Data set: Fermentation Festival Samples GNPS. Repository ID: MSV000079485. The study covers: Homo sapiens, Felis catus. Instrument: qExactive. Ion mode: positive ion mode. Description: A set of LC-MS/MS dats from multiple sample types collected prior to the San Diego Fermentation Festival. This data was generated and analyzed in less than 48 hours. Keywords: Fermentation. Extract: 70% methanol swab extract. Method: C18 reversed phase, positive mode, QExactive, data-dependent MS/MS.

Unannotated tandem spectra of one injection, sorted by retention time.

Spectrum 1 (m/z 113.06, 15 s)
113.0235 | 16%; 113.0598 | 100%; 113.0962 | 79%

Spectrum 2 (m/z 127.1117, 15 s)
109.0283 | 2%; 109.0650 | 23%; 109.1014 | 100%; 127.1115 | 22%

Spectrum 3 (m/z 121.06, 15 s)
103.0546 | 41%; 105.0447 | 6%; 105.0701 | 100%; 119.0857 | 21%

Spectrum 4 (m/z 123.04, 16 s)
105.0338 | 100%; 105.0698 | 5%

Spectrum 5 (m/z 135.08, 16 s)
105.0700 | 9%; 107.0493 | 23%; 107.0858 | 100%; 109.0650 | 4%; 117.0698 | 5%
119.0856 | 11%; 135.0803 | 29%

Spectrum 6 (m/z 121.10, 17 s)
103.0546 | 29%; 105.0450 | 4%; 105.0702 | 49%; 119.0857 | 5%; 121.1012 | 100%

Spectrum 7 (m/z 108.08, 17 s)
106.0740 | 4%; 108.0810 | 100%

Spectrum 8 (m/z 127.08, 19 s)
109.0650 | 23%; 109.1014 | 100%

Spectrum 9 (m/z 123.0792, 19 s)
105.0337 | 71%; 108.0570 | 5%; 121.1013 | 5%; 123.0801 | 100%

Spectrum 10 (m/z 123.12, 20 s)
105.0338 | 40%; 105.0705 | 2%; 121.1011 | 2%; 123.1169 | 100%

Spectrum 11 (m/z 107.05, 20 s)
105.0452 | 13%; 105.0701 | 39%; 107.0494 | 100%

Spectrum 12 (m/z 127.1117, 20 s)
109.0287 | 5%; 109.0650 | 21%; 109.1014 | 100%; 127.1118 | 29%

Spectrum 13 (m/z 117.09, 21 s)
115.0542 | 85%; 117.0912 | 100%

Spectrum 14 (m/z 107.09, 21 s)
105.0451 | 37%; 105.0702 | 100%

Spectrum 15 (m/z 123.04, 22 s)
105.0338 | 100%; 105.0450 | 19%; 108.0571 | 6%

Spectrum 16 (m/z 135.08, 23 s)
105.0703 | 10%; 107.0494 | 24%; 107.0858 | 100%; 109.0651 | 3%; 117.0701 | 5%
119.0854 | 9%; 135.0804 | 30%

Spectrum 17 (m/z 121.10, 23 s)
103.0546 | 24%; 105.0702 | 49%; 119.0858 | 10%; 121.1013 | 100%

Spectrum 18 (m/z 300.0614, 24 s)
202.9776 | 3%; 223.1658 | 3%; 282.0532 | 5%; 284.0292 | 4%; 286.0286 | 14%
300.0616 | 100%

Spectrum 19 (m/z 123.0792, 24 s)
105.0338 | 73%; 108.0573 | 8%; 123.0801 | 100%

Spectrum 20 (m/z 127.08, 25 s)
109.0290 | 3%; 109.0650 | 21%; 109.1014 | 100%

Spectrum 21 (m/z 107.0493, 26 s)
105.0450 | 13%; 105.0702 | 47%; 107.0495 | 100%

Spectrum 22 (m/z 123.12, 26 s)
105.0338 | 34%; 108.0572 | 2%; 123.1169 | 100%

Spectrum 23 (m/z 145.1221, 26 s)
103.0757 | 82%; 105.0705 | 8%; 109.1015 | 34%; 115.0756 | 8%; 117.0702 | 24%
117.0911 | 25%; 127.1116 | 10%; 145.1223 | 100%

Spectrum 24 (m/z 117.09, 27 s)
115.0546 | 100%; 117.0914 | 93%

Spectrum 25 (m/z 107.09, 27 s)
105.0451 | 34%; 105.0701 | 100%

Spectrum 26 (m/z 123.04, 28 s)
105.0337 | 100%; 105.0703 | 4%; 108.0574 | 5%

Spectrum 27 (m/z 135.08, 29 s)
105.0702 | 10%; 107.0494 | 25%; 107.0858 | 100%; 109.0649 | 6%; 117.0699 | 4%
119.0856 | 7%; 135.0805 | 32%

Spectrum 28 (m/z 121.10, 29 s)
103.0546 | 25%; 105.0447 | 3%; 105.0702 | 44%; 119.0856 | 8%; 121.1013 | 100%

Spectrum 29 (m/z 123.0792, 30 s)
105.0338 | 79%; 108.0570 | 7%; 123.0801 | 100%

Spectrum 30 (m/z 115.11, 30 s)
114.9617 | 4%; 115.0394 | 15%; 115.0498 | 6%; 115.0755 | 100%; 115.0949 | 79%

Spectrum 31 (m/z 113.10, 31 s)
113.0235 | 25%; 113.0348 | 5%; 113.0600 | 100%; 113.0963 | 98%

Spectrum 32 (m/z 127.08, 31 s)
109.0286 | 5%; 109.0651 | 30%; 109.1014 | 100%

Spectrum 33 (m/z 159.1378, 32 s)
105.9349 | 2%; 107.9507 | 18%; 112.9668 | 7%; 113.9639 | 5%; 114.9717 | 3%
117.9349 | 5%; 117.9596 | 7%; 125.9611 | 12%; 128.9508 | 100%; 135.9453 | 52%
141.0907 | 2%; 146.9611 | 35%; 153.9557 | 22%

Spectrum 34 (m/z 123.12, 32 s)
105.0335 | 44%; 105.0702 | 10%; 113.9640 | 42%; 116.9664 | 24%; 117.9663 | 100%
123.1169 | 78%

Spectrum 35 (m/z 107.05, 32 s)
105.0449 | 8%; 105.0702 | 100%; 107.0494 | 73%

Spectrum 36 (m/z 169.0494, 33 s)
105.0700 | 3%; 107.0858 | 6%; 109.0287 | 30%; 109.0650 | 6%; 111.0077 | 5%
111.0443 | 7%; 123.0805 | 10%; 123.1168 | 2%; 125.0598 | 5%; 126.0312 | 19%
133.0647 | 5%; 141.0545 | 100%; 151.0390 | 2%; 151.0753 | 7%; 151.1116 | 2%
154.0261 | 7%; 169.0494 | 80%

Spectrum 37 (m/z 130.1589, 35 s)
107.9510 | 1%; 108.0332 | 1%; 111.9687 | 5%; 112.0843 | 1%; 113.9638 | 15%
120.0237 | 4%; 125.9615 | 1%; 130.1590 | 100%

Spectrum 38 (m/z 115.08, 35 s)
114.9718 | 22%; 115.0541 | 2%; 115.0756 | 100%; 115.0949 | 48%; 115.1230 | 3%

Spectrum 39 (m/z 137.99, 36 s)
114.9710 | 100%; 120.0445 | 4%; 137.9867 | 71%

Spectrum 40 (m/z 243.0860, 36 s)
109.0649 | 9%; 123.0443 | 14%; 133.0283 | 13%; 135.0440 | 5%; 137.0597 | 16%
139.9818 | 17%; 140.0466 | 70%; 155.0701 | 100%; 165.0544 | 29%; 179.0699 | 13%
180.0416 | 9%; 181.0493 | 74%; 183.0651 | 6%; 193.0495 | 31%; 195.0650 | 21%
196.9341 | 8%; 197.0484 | 6%; 197.0804 | 11%; 207.0649 | 32%; 215.0585 | 14%
219.9475 | 12%; 225.0754 | 17%

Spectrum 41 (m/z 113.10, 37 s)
102.0337 | 1%; 107.1251 | 1%; 111.0386 | 1%; 113.0963 | 100%

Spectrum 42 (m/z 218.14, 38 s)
123.0805 | 3%; 127.0756 | 2%; 137.0962 | 3%; 145.0842 | 5%; 155.1065 | 6%
165.0909 | 14%; 176.9329 | 10%; 183.1015 | 50%; 194.9434 | 100%; 212.9538 | 6%

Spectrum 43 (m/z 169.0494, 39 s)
105.0700 | 3%; 107.0858 | 6%; 109.0286 | 30%; 109.0651 | 5%; 111.0079 | 5%
111.0443 | 5%; 123.0805 | 11%; 123.1170 | 3%; 125.0598 | 5%; 126.0312 | 19%
141.0545 | 100%; 151.0752 | 5%; 151.1116 | 2%; 154.0260 | 6%; 169.0494 | 78%

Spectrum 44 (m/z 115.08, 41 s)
114.9712 | 42%; 115.0755 | 100%; 115.0948 | 67%; 115.1234 | 4%

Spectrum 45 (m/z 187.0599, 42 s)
105.0702 | 6%; 109.0287 | 5%; 109.1015 | 3%; 112.0157 | 4%; 116.9519 | 3%
119.9755 | 3%; 123.0806 | 46%; 127.0390 | 42%; 127.0754 | 5%; 128.9509 | 3%
141.0545 | 18%; 141.0909 | 7%; 151.0753 | 18%; 155.0337 | 100%; 163.9401 | 4%
169.0495 | 4%; 169.0858 | 9%; 181.9502 | 2%; 187.0600 | 4%

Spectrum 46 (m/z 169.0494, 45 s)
107.0858 | 5%; 109.0286 | 30%; 109.0650 | 5%; 111.0080 | 6%; 111.0443 | 6%
123.0806 | 8%; 123.1164 | 2%; 125.0598 | 4%; 126.0311 | 18%; 141.0545 | 100%
151.0753 | 5%; 151.1117 | 2%; 154.0260 | 6%; 169.0494 | 78%

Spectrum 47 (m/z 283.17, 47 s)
133.0859 | 100%; 177.1119 | 10%; 225.1098 | 4%; 247.1324 | 4%; 265.0157 | 3%
265.1084 | 3%; 265.1404 | 72%

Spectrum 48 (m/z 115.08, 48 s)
114.9712 | 31%; 115.0067 | 2%; 115.0402 | 2%; 115.0756 | 100%; 115.0948 | 58%
115.1235 | 7%

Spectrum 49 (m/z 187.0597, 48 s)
105.0701 | 3%; 109.0287 | 5%; 109.1014 | 2%; 112.0157 | 4%; 123.0805 | 21%
127.0390 | 44%; 127.0755 | 3%; 141.0544 | 18%; 141.0910 | 5%; 151.0753 | 9%
155.0337 | 100%; 163.9402 | 3%; 169.0494 | 4%; 169.0858 | 5%; 187.0599 | 6%

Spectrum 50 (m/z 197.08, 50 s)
105.0700 | 7%; 107.0857 | 3%; 109.0651 | 10%; 109.1015 | 8%; 116.9662 | 4%
119.0854 | 9%; 121.0650 | 3%; 123.0802 | 3%; 125.0596 | 32%; 133.1009 | 13%
135.0800 | 6%; 137.0596 | 9%; 137.0960 | 14%; 139.0751 | 3%; 151.0388 | 100%
151.0749 | 15%; 151.1115 | 14%; 161.0956 | 11%; 179.0701 | 48%; 179.1062 | 22%
182.0574 | 3%; 197.0798 | 25%

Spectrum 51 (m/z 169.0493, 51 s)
107.0859 | 3%; 109.0286 | 30%; 109.0651 | 7%; 111.0078 | 5%; 111.0443 | 6%
123.0805 | 5%; 125.0598 | 3%; 126.0311 | 16%; 141.0545 | 100%; 151.0749 | 3%
154.0259 | 6%; 169.0493 | 77%

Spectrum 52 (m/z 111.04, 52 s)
111.0443 | 41%; 111.0806 | 100%

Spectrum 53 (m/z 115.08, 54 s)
114.9715 | 39%; 115.0756 | 95%; 115.0948 | 100%; 115.1232 | 4%

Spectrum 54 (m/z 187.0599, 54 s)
105.0700 | 3%; 109.0287 | 6%; 112.0158 | 3%; 123.0805 | 16%; 127.0390 | 41%
127.0752 | 3%; 141.0545 | 19%; 141.0908 | 3%; 151.0753 | 5%; 155.0337 | 100%
169.0496 | 4%; 169.0859 | 3%; 187.0599 | 6%

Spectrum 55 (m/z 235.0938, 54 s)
109.1020 | 4%; 113.9637 | 27%; 116.9657 | 4%; 131.9736 | 4%; 139.9828 | 4%
189.0420 | 5%; 191.1797 | 3%; 193.9306 | 4%; 196.9036 | 6%; 211.9418 | 5%
217.0357 | 5%; 217.1956 | 3%; 218.0294 | 4%; 224.8990 | 32%; 235.0932 | 100%

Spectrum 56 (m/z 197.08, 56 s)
105.0705 | 2%; 109.0650 | 6%; 109.1017 | 6%; 116.9664 | 2%; 119.0858 | 7%
123.0805 | 3%; 123.1167 | 2%; 125.0597 | 33%; 133.1006 | 11%; 137.0599 | 7%
137.0962 | 10%; 137.1320 | 2%; 149.0599 | 2%; 151.0389 | 100%; 151.0753 | 11%
151.1120 | 10%; 155.0705 | 2%; 161.0958 | 8%; 179.0701 | 53%; 179.1058 | 16%
182.0569 | 6%; 197.0803 | 22%

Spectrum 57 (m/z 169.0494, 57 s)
107.0857 | 3%; 109.0286 | 29%; 111.0078 | 6%; 111.0442 | 7%; 123.0805 | 4%
125.0597 | 7%; 126.0311 | 17%; 141.0544 | 100%; 151.0754 | 2%; 154.0258 | 5%
169.0493 | 78%

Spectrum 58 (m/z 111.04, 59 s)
111.0443 | 34%; 111.0806 | 100%

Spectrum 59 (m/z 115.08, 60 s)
114.9713 | 36%; 115.0542 | 5%; 115.0757 | 58%; 115.0949 | 100%; 115.1232 | 3%

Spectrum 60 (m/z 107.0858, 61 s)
105.0702 | 44%; 107.0858 | 100%

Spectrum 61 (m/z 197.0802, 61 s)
105.0702 | 3%; 109.0648 | 3%; 109.1016 | 5%; 125.0597 | 30%; 133.1009 | 4%
137.0595 | 4%; 137.0959 | 5%; 151.0388 | 100%; 151.0746 | 6%; 151.1112 | 4%
161.0958 | 4%; 179.0702 | 40%; 179.1062 | 8%; 182.0569 | 3%; 197.0803 | 21%

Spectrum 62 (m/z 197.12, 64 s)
109.0647 | 3%; 109.1016 | 3%; 125.0598 | 30%; 133.1013 | 3%; 137.0960 | 4%
151.0388 | 100%; 151.0748 | 5%; 161.0953 | 2%; 179.0701 | 40%; 179.1055 | 6%
182.0576 | 2%

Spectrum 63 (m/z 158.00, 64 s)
102.0916 | 5%; 106.9922 | 82%; 111.9685 | 11%; 125.0026 | 100%; 140.0341 | 4%
158.0027 | 5%
